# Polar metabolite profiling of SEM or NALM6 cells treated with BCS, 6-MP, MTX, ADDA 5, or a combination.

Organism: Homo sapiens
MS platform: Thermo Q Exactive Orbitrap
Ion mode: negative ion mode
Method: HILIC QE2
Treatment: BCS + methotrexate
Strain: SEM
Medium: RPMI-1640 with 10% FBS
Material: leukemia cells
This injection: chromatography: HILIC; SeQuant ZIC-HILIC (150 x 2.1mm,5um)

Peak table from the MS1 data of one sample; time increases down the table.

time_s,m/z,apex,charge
526,290.100,3.6e5,-
526,183.008,3.1e5,-
526,276.988,2.8e5,-
526,362.085,2.7e5,-
526,142.016,2.5e5,-
526,379.069,2.5e5,-
526,217.030,2.5e5,-
526,362.994,2.4e5,-
526,362.054,2.2e5,-
526,440.152,2.2e5,-
526,448.123,2.0e5,-
526,380.052,2.0e5,-
526,181.993,1.9e5,-
526,291.053,1.8e5,-
526,189.053,1.8e5,-
526,389.073,1.6e5,-
526,244.058,1.5e5,-
528,242.080,1.7e6,-
528,305.052,1.4e6,1
528,228.994,1.1e6,-
528,96.970,9.8e5,-
528,208.987,8.5e5,-
528,423.090,7.9e5,1
528,234.062,7.7e5,1
528,292.074,5.8e5,1
528,123.063,4.2e5,-
528,237.062,3.8e5,-
528,213.982,3.0e5,-
528,165.031,2.8e5,-
528,307.031,2.8e5,-
528,286.003,2.2e5,-
528,432.061,1.8e5,-
528,226.019,1.7e5,-
528,487.094,1.7e5,-
528,529.143,1.6e5,-
529,364.058,2.2e6,-
529,439.149,5.8e5,-
529,311.062,2.0e6,1
529,375.086,8.2e5,1
529,155.036,7.9e5,-
529,139.986,5.8e5,-
529,211.002,4.3e5,-
529,310.067,2.9e5,-
529,349.998,2.7e5,-
529,317.050,1.8e5,-
529,127.042,1.7e5,-
529,303.055,1.5e5,-
529,187.073,1.5e5,-
529,245.039,1.5e5,-
530,243.083,1.6e5,-
531,130.052,1.6e6,-
531,75.009,1.1e6,-
531,215.057,7.7e5,-
531,391.089,5.3e5,1
531,179.021,5.2e5,-
531,294.083,4.8e5,1
531,484.019,4.7e5,1
531,318.096,3.6e5,-
531,422.144,3.6e5,-
531,173.046,3.5e5,-
531,368.089,3.4e5,-
531,562.955,3.1e5,-
531,128.000,2.3e5,-
531,233.031,2.2e5,-
531,228.000,2.2e5,-
531,177.042,1.9e5,-
531,451.091,1.8e5,-
531,405.097,1.6e5,-
531,170.047,1.6e5,-
531,303.084,1.5e5,-
531,263.022,1.5e5,-
532,369.085,1.0e6,1
532,125.026,1.5e6,1
532,353.054,1.1e6,1
532,171.008,1.0e6,-
532,353.071,6.2e5,1
532,357.068,5.6e5,-
532,280.029,5.5e5,-
532,251.078,5.5e5,-
532,141.021,5.3e5,-
532,186.042,3.2e5,-
532,295.067,3.2e5,-
532,197.023,2.8e5,-
532,331.089,2.7e5,-
532,185.046,2.5e5,-
532,355.034,2.5e5,-
532,223.000,2.5e5,-
532,407.084,2.2e5,-
532,578.949,2.1e5,-
532,345.067,2.0e5,-
532,241.084,1.8e5,-
533,664.119,1.5e5,1
533,163.075,6.5e5,-
533,154.064,5.8e5,-
533,199.983,5.5e5,-
533,284.041,4.3e5,1
533,256.096,3.5e5,-
533,382.080,3.5e5,1
533,148.035,3.5e5,-
533,159.031,3.3e5,-
533,373.045,3.0e5,-
533,172.027,2.6e5,-
533,284.268,2.1e5,-
533,86.025,1.7e5,-
535,372.023,7.6e5,-
535,143.036,6.6e5,-
535,165.099,6.2e5,-
535,308.068,5.9e5,-
535,287.041,4.8e5,-
535,336.063,4.8e5,-
535,252.034,3.7e5,-
535,157.125,3.5e5,-
535,155.001,3.5e5,-
535,469.101,3.5e5,-
535,320.965,3.4e5,-
535,229.083,2.9e5,-
535,145.062,2.9e5,-
535,92.048,2.8e5,-
535,352.058,2.8e5,-
535,187.023,2.5e5,-
535,246.062,2.5e5,-
535,373.015,2.5e5,-
535,402.117,2.5e5,-
535,367.069,2.3e5,-
535,384.068,2.2e5,-
535,122.026,2.0e5,-
535,468.104,1.8e5,-
535,378.068,1.7e5,-
535,233.155,1.7e5,-
535,351.094,1.6e5,-
535,152.008,1.6e5,-
535,115.078,1.6e5,-
536,377.054,4.9e5,1
536,291.072,1.4e6,-
536,135.058,3.5e5,-
536,361.100,3.4e5,-
536,91.022,2.5e5,-
536,212.003,2.0e5,-
536,167.006,1.8e5,-
536,152.037,1.8e5,-
538,337.059,1.7e6,1
538,439.091,1.4e6,1
538,383.064,1.1e6,-
538,382.068,2.9e5,-
538,151.005,2.0e6,-
538,334.078,1.6e6,1
538,563.950,1.1e6,-
538,133.042,9.6e5,-
538,319.079,5.0e5,1
538,438.094,4.3e5,-
538,255.992,3.8e5,-
538,193.036,3.2e5,-
538,325.998,2.9e5,-
538,377.084,2.8e5,1
538,171.042,2.2e5,-
538,364.069,1.6e5,-
538,565.945,1.5e5,-
539,387.105,1.9e5,-
539,212.076,1.1e6,-
539,75.009,7.3e5,-
539,271.057,6.2e5,1
539,139.053,5.2e5,-
539,168.055,4.6e5,-
539,124.000,4.5e5,-
539,229.036,2.9e5,-
539,274.972,2.1e5,-
539,381.085,2.0e5,-
539,144.970,2.0e5,-
539,167.000,1.7e5,-
539,124.018,1.7e5,-
539,137.008,1.6e5,-
539,171.140,1.5e5,-
541,335.063,1.6e6,-
541,428.095,6.1e5,-
541,419.065,5.1e5,-
541,564.953,3.2e5,-
541,454.057,2.8e5,-
541,377.073,2.3e5,-
541,321.081,5.2e5,-
541,121.031,3.4e5,-
541,123.010,2.7e5,-
541,401.057,2.2e5,-
541,381.049,2.0e5,-
541,199.171,1.5e5,-
542,346.056,1.6e6,1
542,169.063,1.2e6,-
542,168.044,7.0e5,-
542,137.037,5.6e5,-
542,436.082,5.1e5,-
542,465.070,2.5e5,1
542,219.176,2.2e5,-
542,379.033,2.2e5,-
542,144.032,2.2e5,-
542,281.471,1.8e5,-
542,407.064,1.6e5,-
544,149.037,8.0e5,-
544,80.965,5.9e5,-
544,121.042,5.2e5,-
544,383.986,4.9e5,1
544,363.038,4.5e5,-
544,102.020,4.0e5,-
544,164.058,2.2e5,-
544,345.028,1.8e5,-
545,409.044,3.1e5,-
545,408.060,1.8e5,-
545,698.082,1.5e5,1
545,662.104,2.1e6,1
545,540.054,1.8e6,1
545,151.053,1.6e6,-
545,391.033,7.4e5,1
545,88.988,5.3e5,-
545,116.037,2.7e5,-
545,143.109,2.5e5,-
545,188.021,2.4e5,-
545,333.028,2.2e5,-
545,166.055,2.1e5,-
545,390.037,1.9e5,-
545,242.177,1.5e5,-
546,349.059,1.1e6,1
547,171.031,5.9e5,-
547,449.075,4.7e5,1
547,347.043,4.6e5,1
547,317.033,3.4e5,-
547,247.094,2.6e5,-
547,219.052,2.3e5,-
547,341.073,2.0e5,-
547,106.997,1.9e5,-
547,448.079,1.7e5,-
547,361.023,1.7e5,-
547,461.075,1.6e5,-
547,394.052,1.5e5,-
548,363.057,4.2e5,-
548,390.049,2.4e5,-
548,429.049,1.8e5,-
548,229.987,1.8e6,-
548,276.987,1.6e6,-
548,192.024,1.5e6,1
548,260.993,1.4e6,-
548,152.990,1.2e6,-
548,217.036,7.2e5,-
548,387.038,6.9e5,-
548,201.022,5.4e5,-
548,303.466,5.2e5,-
548,199.073,4.8e5,-
548,109.042,4.1e5,-
548,364.992,4.1e5,1
548,389.034,3.2e5,-
548,522.089,3.0e5,-
548,365.036,2.5e5,-
548,403.100,2.1e5,-
548,290.052,1.7e5,-
548,479.086,1.7e5,-
548,259.057,1.6e5,-
548,309.916,1.6e5,-
548,428.030,1.5e5,-
549,607.940,1.5e6,-
550,838.140,2.2e6,1
550,217.047,2.2e6,-
550,127.053,1.9e6,-
550,368.056,1.7e6,-
550,203.021,1.0e6,-
550,280.068,3.1e5,-
550,271.004,2.7e5,-
550,437.020,2.4e5,-
550,349.042,2.4e5,-
550,417.048,2.4e5,-
550,407.013,2.4e5,-
550,321.095,2.2e5,-
551,609.937,1.5e5,1
551,86.000,1.4e6,-
551,126.005,9.0e5,-
551,369.004,7.9e5,1
551,153.021,4.1e5,-
551,76.970,3.3e5,-
551,303.967,3.2e5,-
551,375.057,2.9e5,-
551,278.013,2.7e5,-
553,115.001,1.2e6,-
553,260.993,1.2e6,-
553,229.988,9.1e5,-
553,276.988,9.0e5,-
553,571.002,8.8e5,-
553,426.940,8.2e5,-
553,379.053,6.7e5,-
553,393.081,6.1e5,-
553,369.058,5.2e5,-
553,126.021,5.2e5,-
553,382.064,4.4e5,-
553,456.087,3.6e5,1
553,495.112,3.4e5,-
553,354.997,3.2e5,-
554,230.068,1.2e6,-
554,146.067,9.2e5,-
554,322.022,5.9e5,-
554,84.993,5.4e5,-
554,242.068,4.1e5,-
554,456.026,3.9e5,-
554,489.073,3.9e5,-
555,353.993,1.7e6,-
555,231.063,1.6e6,-
555,73.029,1.2e6,-
555,361.048,8.1e5,-
555,287.041,5.9e5,-
555,608.943,5.1e5,-
555,275.013,5.0e5,-
557,169.993,1.3e6,-
557,272.089,1.3e6,-
557,332.076,1.0e6,-
557,570.999,9.1e5,-
557,308.981,6.9e5,-
557,266.088,6.9e5,-
557,260.993,6.3e5,-
557,392.065,3.9e5,-
558,406.010,1.8e6,-
558,157.016,1.5e6,-
558,175.967,1.0e6,-
558,72.993,9.2e5,-
558,73.029,9.0e5,-
558,234.992,7.8e5,-
558,337.041,6.3e5,-
558,361.100,4.7e5,-
558,445.076,3.8e5,-
558,495.110,3.6e5,-
558,346.042,3.5e5,-
560,375.003,1.4e6,-
560,112.990,1.9e6,-
560,229.977,1.3e6,-
560,131.036,1.3e6,-
560,474.089,3.8e5,-
560,360.094,3.5e5,-
561,175.046,2.3e6,-
561,389.014,6.7e5,-
561,114.972,6.4e5,-
561,359.061,5.0e5,-
561,376.006,4.8e5,-
561,276.987,4.6e5,-
561,397.111,4.1e5,-
563,86.001,2.3e6,-
563,409.100,1.9e6,1
563,131.048,1.7e6,-
563,348.058,1.2e6,-
563,383.056,5.5e5,-
563,496.095,5.4e5,-
563,310.078,5.1e5,-
563,393.014,5.1e5,1
563,504.081,4.0e5,-
564,293.052,8.6e5,-
564,549.059,6.5e5,1
564,423.079,4.3e5,-
564,337.041,3.2e5,-
565,682.133,2.1e5,1
566,339.057,8.2e5,-
566,373.028,5.7e5,-
566,432.062,5.2e5,-
566,505.065,5.0e5,-
566,390.037,4.9e5,-
566,379.089,3.9e5,1
566,349.060,3.9e5,-
566,513.122,3.7e5,-
566,503.081,3.7e5,-
566,294.084,3.2e5,-
567,86.001,1.1e6,-
567,242.068,4.7e5,-
567,235.046,4.1e5,-
567,374.054,4.0e5,-
567,366.970,3.2e5,-
567,330.047,3.1e5,-
567,260.992,3.0e5,-
568,345.058,1.1e6,-
569,337.090,2.1e6,-
569,255.063,1.9e6,-
569,190.037,1.1e6,-
569,253.003,8.7e5,-
569,461.076,6.5e5,-
569,139.005,5.7e5,-
569,382.985,4.7e5,-
569,291.073,4.7e5,-
569,229.047,4.5e5,-
569,477.070,3.7e5,-
569,515.115,3.5e5,-
569,489.070,3.3e5,-
569,382.063,3.1e5,-
569,389.034,3.0e5,-
569,449.075,2.9e5,-
569,385.089,2.9e5,-
569,447.060,2.6e5,-
569,248.050,2.6e5,-
569,342.059,2.5e5,-
569,490.085,2.3e5,-
570,155.000,9.3e5,-
570,103.004,6.7e5,-
570,362.110,4.4e5,-
570,351.042,4.1e5,-
570,263.042,4.0e5,-
570,114.029,3.9e5,-
570,314.053,3.8e5,-
570,383.977,3.7e5,-
570,504.085,3.0e5,-
570,450.090,2.9e5,-
570,468.102,2.8e5,-
